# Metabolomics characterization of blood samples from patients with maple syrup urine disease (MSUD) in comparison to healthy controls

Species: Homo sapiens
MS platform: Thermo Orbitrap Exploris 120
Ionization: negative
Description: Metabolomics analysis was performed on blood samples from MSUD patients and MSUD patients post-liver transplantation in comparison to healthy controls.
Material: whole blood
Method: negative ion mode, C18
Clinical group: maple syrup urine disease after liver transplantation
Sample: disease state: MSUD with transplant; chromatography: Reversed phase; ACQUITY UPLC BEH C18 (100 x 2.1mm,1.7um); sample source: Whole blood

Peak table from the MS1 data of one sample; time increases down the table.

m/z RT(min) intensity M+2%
572.263 1.89 1.0e5 -
295.155 1.89 9.0e4 -
469.136 1.89 8.1e4 -
317.161 1.89 7.7e4 -
613.359 1.89 6.7e4 -
325.129 1.89 6.0e4 -
362.970 1.89 4.6e5 -
318.980 1.89 4.1e5 -
549.267 1.89 1.9e5 -
259.155 1.89 6.7e4 -
96.020 1.89 6.2e4 -
327.054 1.90 1.1e5 -
527.196 1.90 1.0e5 -
652.347 1.90 1.0e5 -
229.181 1.90 9.1e4 -
263.165 1.90 8.5e4 -
458.240 1.90 6.9e4 -
281.176 1.90 6.6e4 -
331.192 1.90 6.6e4 -
469.099 1.90 6.5e4 -
285.171 1.90 6.2e4 -
395.244 1.90 6.9e5 8
499.164 1.90 6.8e5 -
287.150 1.90 6.5e5 -
371.190 1.90 3.0e5 -
197.118 1.90 2.8e5 -
144.923 1.90 1.7e5 -
497.149 1.90 1.6e5 -
273.134 1.90 1.5e5 -
413.218 1.90 1.2e5 -
247.134 1.90 8.2e4 -
604.328 1.90 7.9e4 -
221.155 1.90 7.1e4 -
236.105 1.90 6.9e4 -
749.183 1.90 6.3e4 -
373.202 1.90 6.1e4 -
314.143 1.90 6.0e4 -
427.234 1.91 4.5e5 -
167.108 1.91 2.4e5 -
167.144 1.91 2.0e5 -
564.228 1.91 1.9e5 -
495.169 1.91 1.9e5 -
245.155 1.91 1.7e5 -
179.108 1.91 1.7e5 -
283.192 1.91 1.5e5 -
267.160 1.91 1.4e5 -
271.155 1.91 1.0e5 -
242.070 1.91 7.5e4 -
574.279 1.91 1.7e5 -
453.159 1.91 1.2e5 -
394.976 1.91 1.0e5 -
541.205 1.91 9.3e4 -
309.171 1.91 9.2e4 -
177.055 1.91 6.1e4 -
241.072 1.91 7.3e5 -
164.072 1.91 2.8e5 -
156.945 1.91 2.2e5 -
295.192 1.91 1.8e5 -
483.169 1.91 1.3e5 -
261.042 1.91 8.6e4 -
627.375 1.91 7.1e4 -
183.139 1.91 6.2e4 -
483.152 1.92 3.5e5 -
414.213 1.92 1.4e5 -
417.156 1.92 1.4e5 -
395.190 1.92 1.3e5 -
650.331 1.92 1.2e5 -
540.945 1.92 1.0e5 -
581.241 1.92 8.7e4 -
244.954 1.92 6.4e4 -
85.029 1.92 6.1e4 -
451.143 1.92 5.5e5 -
385.132 1.92 2.5e5 -
227.165 1.92 2.0e5 -
680.036 1.92 1.5e5 -
307.191 1.92 1.2e5 -
201.150 1.92 1.1e5 -
577.298 1.92 1.1e5 -
147.019 1.92 9.8e4 -
300.852 1.92 7.8e4 -
329.214 1.92 6.8e4 -
368.977 1.93 4.9e5 -
610.336 1.93 3.9e5 -
239.129 1.93 3.2e5 -
395.225 1.93 1.7e5 -
477.177 1.93 1.3e5 -
478.198 1.93 1.1e5 -
284.223 1.93 1.1e5 -
496.938 1.93 8.8e4 -
369.051 1.93 6.3e4 -
416.229 1.93 6.0e4 -
375.218 1.93 1.5e5 -
247.072 1.93 1.1e5 -
495.151 1.93 9.3e4 -
673.187 1.93 7.7e4 -
275.057 1.93 7.5e4 -
263.129 1.93 6.3e4 -
249.078 1.94 4.1e5 -
451.234 1.94 1.2e5 -
529.206 1.94 8.5e4 -
596.321 1.94 8.4e4 -
98.939 1.94 7.1e5 -
555.221 1.94 5.9e5 9
243.197 1.94 4.6e5 -
377.233 1.94 2.5e5 -
175.951 1.94 2.2e5 -
217.962 1.94 2.2e5 -
297.207 1.94 1.2e5 -
100.932 1.94 9.1e4 -
447.134 1.95 7.2e5 -
216.854 1.95 5.3e5 -
198.864 1.95 4.3e5 -
519.149 1.95 2.4e5 -
508.268 1.95 2.3e5 -
202.857 1.95 2.3e5 -
193.070 1.95 1.4e5 -
188.967 1.95 1.3e5 -
232.868 1.95 1.1e5 -
172.957 1.95 1.1e5 -
481.154 1.95 1.0e5 -
102.938 1.95 1.0e5 -
329.197 1.95 8.8e4 -
510.284 1.95 8.8e4 -
492.237 1.95 8.7e4 -
283.110 1.95 8.4e4 -
535.124 1.95 7.5e4 -
433.223 1.95 7.4e4 -
227.015 1.95 7.1e4 -
477.159 1.95 6.4e4 -
505.153 1.95 5.9e4 -
279.160 1.95 5.9e4 -
217.854 1.95 1.2e5 -
193.087 1.95 1.1e5 -
481.281 1.95 9.3e4 -
412.151 1.95 6.4e4 -
240.059 1.96 2.4e5 -
277.181 1.96 2.1e5 -
523.164 1.96 1.7e5 -
399.237 1.96 9.8e4 -
224.028 1.96 9.3e4 -
233.043 1.96 8.8e4 -
121.031 1.96 7.4e4 -
298.148 1.96 6.9e4 -
214.859 1.96 6.0e4 -
223.028 1.96 6.1e5 -
445.187 1.96 2.6e5 -
175.021 1.96 6.9e4 -
395.208 1.96 6.8e4 -
173.955 1.96 4.7e5 -
249.083 1.96 2.0e5 -
258.864 1.96 1.5e5 -
355.170 1.96 1.0e5 -
500.296 1.96 8.9e4 -
530.253 1.96 7.4e4 -
109.016 1.96 6.8e4 -
347.199 1.96 6.3e4 -
410.227 1.96 6.2e4 -
548.232 1.97 5.9e5 -
511.183 1.97 2.0e5 -
241.181 1.97 1.8e5 -
462.963 1.97 1.6e5 -
103.024 1.97 1.4e5 -
511.302 1.97 1.4e5 -
113.926 1.97 9.3e4 -
354.237 1.97 8.8e4 -
538.949 1.97 7.0e4 -
321.207 1.97 6.9e4 -
374.218 1.97 6.4e4 -
418.973 1.97 6.4e4 -
355.230 1.97 5.9e5 -
231.870 1.97 4.5e5 -
255.088 1.97 4.5e5 -
411.148 1.97 3.3e5 -
116.921 1.97 1.6e5 -
299.223 1.97 1.5e5 -
441.249 1.97 9.2e4 -
498.930 1.97 9.1e4 -
461.182 1.97 8.3e4 -
509.959 1.97 7.9e4 -
381.265 1.97 7.1e4 -
142.944 1.97 6.8e4 -
398.240 1.97 6.3e4 -
511.954 1.98 7.2e5 7
128.950 1.98 6.4e5 -
379.249 1.98 5.2e5 -
136.892 1.98 3.2e5 -
265.181 1.98 2.5e5 -
228.875 1.98 2.2e5 -
215.165 1.98 2.2e5 -
530.310 1.98 1.2e5 -
262.896 1.98 8.2e4 -
177.055 1.98 7.9e4 -
569.236 1.98 6.2e4 -
435.239 1.98 5.9e4 -
320.949 1.98 6.5e5 -
441.998 1.98 3.4e5 -
576.295 1.98 2.9e5 -
99.926 1.98 1.9e5 -
253.181 1.98 1.3e5 -
284.878 1.98 1.2e5 -
